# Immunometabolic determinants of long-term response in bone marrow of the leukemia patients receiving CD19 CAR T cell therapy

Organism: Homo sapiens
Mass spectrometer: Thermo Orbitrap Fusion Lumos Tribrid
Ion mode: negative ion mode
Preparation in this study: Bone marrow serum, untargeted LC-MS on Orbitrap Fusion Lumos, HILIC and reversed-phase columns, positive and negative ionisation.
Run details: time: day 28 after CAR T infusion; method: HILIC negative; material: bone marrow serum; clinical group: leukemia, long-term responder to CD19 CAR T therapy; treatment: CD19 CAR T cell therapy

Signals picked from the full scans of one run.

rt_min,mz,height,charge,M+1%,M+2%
3.73,107.0525,8.4e4,-,-,-
3.75,340.2034,3.3e5,-,-,-
3.75,364.1017,7.8e4,-,-,-
3.75,161.9356,7.5e4,-,-,-
3.75,189.1133,7.1e4,-,-,-
3.76,263.9498,1.4e5,-,-,-
3.77,160.9356,4.8e5,-,-,-
3.77,280.6220,1.7e5,-,-,-
3.77,349.1295,1.3e5,-,-,-
3.78,163.0612,1.0e5,-,-,-
3.78,606.4105,9.7e4,-,-,-
3.78,285.8879,7.4e4,-,-,-
3.78,317.0797,2.1e5,-,-,-
3.78,123.0451,1.0e5,-,-,-
3.78,238.9129,7.3e4,-,-,-
3.79,246.0749,2.1e5,-,-,-
3.79,134.0472,9.5e4,-,-,-
3.80,116.9319,2.2e5,-,-,-
3.80,223.0823,7.5e4,-,-,-
3.81,498.2538,1.1e5,-,-,-
3.81,285.9788,8.4e4,-,-,-
3.82,246.5765,7.9e4,-,-,-
3.83,299.0753,7.1e4,-,-,-
3.87,416.1566,2.3e5,-,-,-
3.87,216.8537,9.1e4,-,-,-
3.87,313.1750,8.0e4,-,-,-
3.87,288.0184,7.6e4,-,-,-
3.87,161.9136,7.5e4,-,-,-
3.87,118.0145,7.1e4,-,-,-
3.89,200.1292,1.1e5,-,-,-
3.89,453.0863,9.8e4,-,-,-
3.89,714.5093,8.9e4,-,-,-
3.89,435.1641,8.7e4,-,-,-
3.90,215.0142,2.5e5,-,-,-
3.90,300.1320,1.4e5,-,-,-
3.90,290.9688,1.2e5,-,-,-
3.90,761.5827,7.5e4,-,-,-
3.91,240.0362,2.4e5,-,-,-
3.92,174.9340,1.6e5,-,-,-
3.92,130.0227,7.1e4,-,-,-
3.93,75.0087,4.5e5,-,-,-
3.93,121.0777,1.1e5,-,-,-
3.93,356.1707,9.0e4,-,-,-
3.93,89.0268,8.9e4,-,-,-
3.94,326.1878,6.0e5,-,-,-
3.94,295.1034,4.3e5,-,-,-
3.94,199.0588,1.9e5,-,-,-
3.94,263.9399,1.4e5,-,-,-
3.94,204.0871,7.7e4,-,-,-
3.95,213.0171,6.5e5,-,-,-
3.96,179.0382,2.3e5,-,-,-
3.96,299.1491,1.0e5,-,-,-
3.96,199.9783,7.2e4,-,-,-
3.97,103.0037,4.2e5,-,-,-
3.98,393.2649,2.2e5,-,-,-
3.98,212.0023,1.5e5,-,-,-
3.98,178.2969,1.0e5,-,-,-
4.00,409.1507,2.8e5,-,-,-
4.01,117.0530,1.3e5,-,-,-
4.01,119.0599,9.8e4,-,-,-
4.03,167.0826,1.2e5,-,-,-
4.04,93.0094,1.4e5,-,-,-
4.04,474.9646,1.1e5,-,-,-
4.04,71.0502,1.1e5,-,-,-
4.05,297.1530,1.5e6,1,17,-
4.05,286.0149,2.8e5,-,-,-
4.05,151.0262,1.3e5,-,-,-
4.05,291.0722,1.1e5,-,-,-
4.06,112.0153,3.6e5,-,-,-
4.06,591.3912,9.1e4,-,-,-
4.09,227.0538,1.1e5,-,-,-
4.10,347.0734,2.5e5,1,26,-
4.10,159.0299,1.2e5,-,-,-
4.10,179.0349,1.2e5,-,-,-
4.11,312.1721,7.9e5,-,-,-
4.11,361.1255,7.4e5,1,16,-
4.11,239.0597,3.7e5,-,-,-
4.11,309.0829,2.5e5,-,-,-
4.11,291.0334,2.0e5,-,-,-
4.11,366.1537,1.8e5,-,-,-
4.11,251.0959,7.7e4,-,-,-
4.11,411.1528,7.0e4,-,-,-
4.12,359.1097,1.0e5,-,-,-
4.14,178.2960,1.3e5,-,-,-
4.15,313.2386,7.5e4,-,-,-
4.16,122.9757,8.9e5,-,-,-
4.16,215.0019,2.8e5,-,-,-
4.16,211.9769,1.1e5,-,-,-
4.16,341.1959,8.3e4,-,-,-
4.17,281.0360,7.6e5,-,-,-
4.17,181.0718,6.2e5,1,8,-
4.17,191.0198,4.8e5,-,-,-
4.17,325.0655,3.1e5,-,-,-
4.17,304.0869,1.1e5,-,-,-
4.18,135.0663,1.0e5,-,-,-
4.18,325.2022,8.4e4,-,-,-
4.18,363.1413,8.0e4,-,-,-
4.18,166.9937,7.9e4,-,-,-
4.20,243.0692,1.5e5,-,-,-
4.20,523.1937,8.3e4,-,-,-
